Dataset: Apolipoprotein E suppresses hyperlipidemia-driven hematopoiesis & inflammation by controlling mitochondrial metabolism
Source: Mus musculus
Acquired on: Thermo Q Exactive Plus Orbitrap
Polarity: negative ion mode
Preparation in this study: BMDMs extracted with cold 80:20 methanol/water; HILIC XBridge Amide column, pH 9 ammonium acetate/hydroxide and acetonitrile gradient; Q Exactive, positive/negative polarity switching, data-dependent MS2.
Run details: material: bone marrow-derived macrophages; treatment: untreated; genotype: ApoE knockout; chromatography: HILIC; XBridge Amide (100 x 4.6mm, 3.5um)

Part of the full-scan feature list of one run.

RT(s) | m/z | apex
841 | 259.0224 | 5.6e4
847 | 98.9668 | 6.1e5
847 | 140.9719 | 8.8e4
847 | 174.9887 | 4.1e4
847 | 283.1035 | 3.3e4
847 | 311.9017 | 3.3e4
850 | 125.9001 | 1.1e5
850 | 61.0202 | 4.6e4
852 | 69.0095 | 5.4e5
852 | 261.0615 | 1.2e5
852 | 156.9843 | 4.4e4
852 | 140.9979 | 4.2e4
854 | 141.0363 | 3.9e4
855 | 425.0811 | 5.7e5
855 | 447.0627 | 7.8e4
855 | 463.0370 | 4.4e4
857 | 141.0115 | 2.0e5
857 | 289.0099 | 9.8e4
857 | 579.0283 | 7.8e4
857 | 395.5492 | 6.7e4
857 | 140.9570 | 4.6e4
857 | 300.0009 | 4.6e4
859 | 141.0634 | 7.5e4
859 | 247.0460 | 3.6e4
861 | 116.9286 | 5.8e5
861 | 112.0517 | 5.4e5
861 | 69.0095 | 5.2e5
861 | 122.0246 | 7.8e4
861 | 172.0616 | 3.2e4
864 | 94.9251 | 1.4e5
864 | 60.0198 | 4.5e4
864 | 148.0616 | 3.3e4
866 | 295.0097 | 6.2e4
866 | 108.9019 | 3.4e4
866 | 334.9386 | 3.3e4
868 | 116.9286 | 5.5e5
868 | 370.8692 | 5.0e4
869 | 125.9002 | 1.0e5
873 | 311.4694 | 1.2e5
873 | 210.9393 | 6.1e4
